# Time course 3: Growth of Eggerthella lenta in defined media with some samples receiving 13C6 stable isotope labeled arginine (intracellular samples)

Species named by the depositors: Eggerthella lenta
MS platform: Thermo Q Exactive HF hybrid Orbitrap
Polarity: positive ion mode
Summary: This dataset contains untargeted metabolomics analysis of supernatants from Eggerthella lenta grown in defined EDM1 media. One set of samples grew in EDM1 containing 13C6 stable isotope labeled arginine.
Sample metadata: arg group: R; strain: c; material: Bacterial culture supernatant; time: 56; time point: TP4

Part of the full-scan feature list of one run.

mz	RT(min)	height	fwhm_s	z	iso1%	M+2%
78.0422	11.26	6.1e4	6	-	-	-
73.0890	11.26	3.3e4	9	-	-	-
214.1258	11.27	7.1e4	6	-	-	-
230.8902	11.27	3.6e4	5	-	-	-
220.1705	11.28	4.4e4	33	-	-	-
84.0809	11.29	1.4e5	28	-	-	-
143.1180	11.29	3.8e4	17	-	-	-
518.3177	11.29	3.5e4	20	-	-	-
215.1046	11.30	1.3e5	9	-	-	-
102.0914	11.30	1.1e5	43	-	-	-
198.1953	11.30	6.4e4	13	-	-	-
198.1769	11.31	2.3e5	9	-	-	-
136.0619	11.31	1.7e5	27	-	-	-
105.0700	11.31	1.5e5	4	-	-	-
94.0651	11.31	3.5e4	9	-	-	-
462.1475	11.31	3.3e4	69	-	-	-
314.8504	11.31	3.1e4	14	-	-	-
88.0758	11.32	2.5e5	15	-	-	-
214.9771	11.32	8.6e4	7	-	-	-
119.0856	11.32	7.7e4	46	-	-	-
161.0264	11.32	4.0e4	32	-	-	-
74.0601	11.33	3.0e5	10	-	-	-
214.0670	11.37	3.0e5	6	-	-	-
214.0352	11.37	2.5e5	9	-	-	-
88.0758	11.37	2.4e5	11	-	-	-
198.1961	11.37	7.5e4	13	-	-	-
196.1866	11.37	6.6e4	4	-	-	-
606.8724	11.37	4.0e4	13	-	-	-
106.0500	11.37	3.3e4	23	-	-	-
198.2364	11.37	3.3e4	15	-	-	-
70.0653	11.38	2.5e5	23	-	-	-
197.1681	11.38	9.3e4	21	-	-	-
213.8677	11.38	5.6e4	15	-	-	-
140.1072	11.38	3.8e4	20	-	-	-
214.1120	11.39	3.0e5	5	-	-	-
214.0637	11.39	1.9e5	4	-	-	-
196.2213	11.39	6.2e4	14	-	-	-
159.0267	11.39	5.6e4	22	-	-	-
214.0402	11.40	7.0e4	3	-	-	-
214.1326	11.40	5.4e4	7	-	-	-
214.2134	11.40	4.3e4	5	-	-	-
198.1769	11.41	2.1e5	6	-	-	-
628.8853	11.41	3.5e4	10	-	-	-
228.2320	11.41	3.1e4	7	-	-	-
133.0319	11.41	3.1e4	43	-	-	-
196.1560	11.42	8.3e4	25	-	-	-
215.0774	11.42	5.1e4	18	-	-	-
61.0399	11.43	2.2e5	3	-	-	-
78.0422	11.43	5.7e4	5	-	-	-
271.9173	11.45	4.0e4	5	-	-	-
105.0700	11.46	1.6e5	10	-	-	-
100.0775	11.46	4.6e4	34	-	-	-
101.0710	11.46	3.2e4	7	-	-	-
84.0445	11.47	1.4e5	40	-	-	-
216.0734	11.47	5.4e4	7	-	-	-
101.0791	11.48	1.5e5	36	-	-	-
213.9681	11.49	6.1e4	23	-	-	-
195.1231	11.49	5.9e4	17	-	-	-
78.0422	11.50	6.4e4	5	-	-	-
214.1296	11.50	5.0e4	7	-	-	-
213.1240	11.50	4.9e4	7	-	-	-
230.0855	11.50	4.5e4	10	-	-	-
98.0712	11.50	3.3e4	7	-	-	-
214.0671	11.51	3.0e5	4	-	-	-
104.0707	11.52	1.4e5	61	-	-	-
220.1705	11.52	4.1e4	16	-	-	-
157.1336	11.52	3.5e4	31	-	-	-
169.0972	11.52	3.1e4	13	-	-	-
220.8916	11.53	4.2e4	15	-	-	-
74.0601	11.54	3.0e5	10	-	-	-
198.1768	11.54	2.1e5	7	-	-	-
105.0700	11.54	1.5e5	6	-	-	-
214.1226	11.54	8.6e4	6	-	-	-
214.1396	11.54	6.3e4	9	-	-	-
217.0826	11.54	3.3e4	5	-	-	-
84.9598	11.56	3.0e5	19	-	-	-
61.0399	11.56	2.1e5	9	-	-	-
84.0445	11.56	1.8e5	9	-	-	-
650.3974	11.56	4.5e4	15	-	-	-
118.0885	11.56	3.6e4	17	-	-	-
139.0868	11.56	3.5e4	39	-	-	-
196.1835	11.58	6.6e4	12	-	-	-
88.0758	11.59	2.3e5	7	-	-	-
200.0743	11.60	6.9e4	15	-	-	-
156.1020	11.60	3.8e4	17	-	-	-
105.0448	11.62	2.1e5	11	-	-	-
214.1193	11.62	1.4e5	5	-	-	-
102.0550	11.62	8.5e4	54	-	-	-
153.1024	11.62	3.5e4	29	-	-	-
231.1058	11.63	1.1e5	9	-	-	-
214.9773	11.63	9.6e4	11	-	-	-
606.8719	11.63	4.5e4	7	-	-	-
214.1088	11.67	4.0e5	7	-	-	-
215.0774	11.67	5.2e4	5	-	-	-
540.3317	11.67	4.3e4	17	-	-	-
84.0445	11.68	1.6e5	3	-	-	-
220.8916	11.68	3.7e4	4	-	-	-
215.0728	11.68	3.3e4	5	-	-	-
214.1486	11.69	3.9e5	15	1	9	-
61.0398	11.69	3.2e5	11	-	-	-
214.1319	11.69	7.0e4	13	-	-	-
152.1283	11.69	4.1e4	12	-	-	-
117.0911	11.69	3.8e4	15	-	-	-
124.0394	11.70	3.1e4	20	-	-	-
214.1123	11.71	2.2e5	2	-	-	-
219.0479	11.72	4.8e4	5	-	-	-
214.2092	11.72	4.2e4	4	-	-	-
214.0355	11.73	2.5e5	9	-	-	-
214.3123	11.74	3.8e4	11	-	-	-
74.0601	11.76	3.2e5	9	-	-	-
105.0448	11.76	2.5e5	8	-	-	-
84.0809	11.76	1.7e5	16	-	-	-
105.9539	11.76	1.0e5	24	-	-	-
214.0517	11.76	9.1e4	25	-	-	-
155.1180	11.76	4.7e4	60	-	-	-
150.0916	11.76	4.1e4	28	-	-	-
86.0601	11.77	4.0e5	25	-	-	-
215.1052	11.77	1.4e5	13	-	-	-
214.0674	11.78	3.2e5	3	-	-	-
214.1258	11.78	1.2e5	17	-	-	-
214.0568	11.78	1.0e5	7	-	-	-
215.1123	11.78	5.7e4	5	-	-	-
196.1504	11.78	5.0e4	3	-	-	-
213.1239	11.78	4.1e4	7	-	-	-
562.8461	11.78	4.1e4	12	-	-	-
228.2325	11.78	4.0e4	9	-	-	-
73.0889	11.78	3.7e4	9	-	-	-
80.0495	11.78	3.2e4	18	-	-	-
140.0821	11.78	3.2e4	13	-	-	-
197.1681	11.79	8.1e4	12	-	-	-
198.1962	11.79	7.8e4	13	-	-	-
158.0347	11.79	6.6e4	13	-	-	-
185.1281	11.79	3.4e4	3	-	-	-
288.1965	11.79	3.4e4	8	-	-	-
215.0774	11.81	4.7e4	7	-	-	-
650.3969	11.81	4.0e4	10	-	-	-
223.0545	11.81	3.5e4	7	-	-	-
606.8722	11.81	3.3e4	9	-	-	-
182.9616	11.81	3.3e4	5	-	-	-
214.2089	11.82	5.1e4	4	-	-	-
214.1803	11.82	3.3e4	5	-	-	-
217.0824	11.82	3.2e4	13	-	-	-
61.0399	11.83	2.4e5	4	-	-	-
214.1232	11.83	1.3e5	6	-	-	-
214.0527	11.83	1.1e5	5	-	-	-
214.0462	11.83	5.3e4	4	-	-	-
78.0422	11.83	5.2e4	5	-	-	-
139.0503	11.87	3.1e4	7	-	-	-
196.1518	11.88	5.6e4	7	-	-	-
196.1658	11.89	3.8e5	7	1	20	-
234.9562	11.89	4.8e4	8	-	-	-
160.1163	11.89	3.2e4	9	-	-	-
61.0399	11.93	2.7e5	5	-	-	-
117.0911	11.93	3.1e4	12	-	-	-
215.0807	11.95	1.3e5	7	-	-	-
214.1378	11.95	8.8e4	20	-	-	-
158.0205	11.95	7.4e4	9	-	-	-
214.3118	11.95	4.9e4	7	-	-	-
209.9457	11.95	3.2e4	5	-	-	-
196.1560	11.97	1.1e5	5	-	-	-
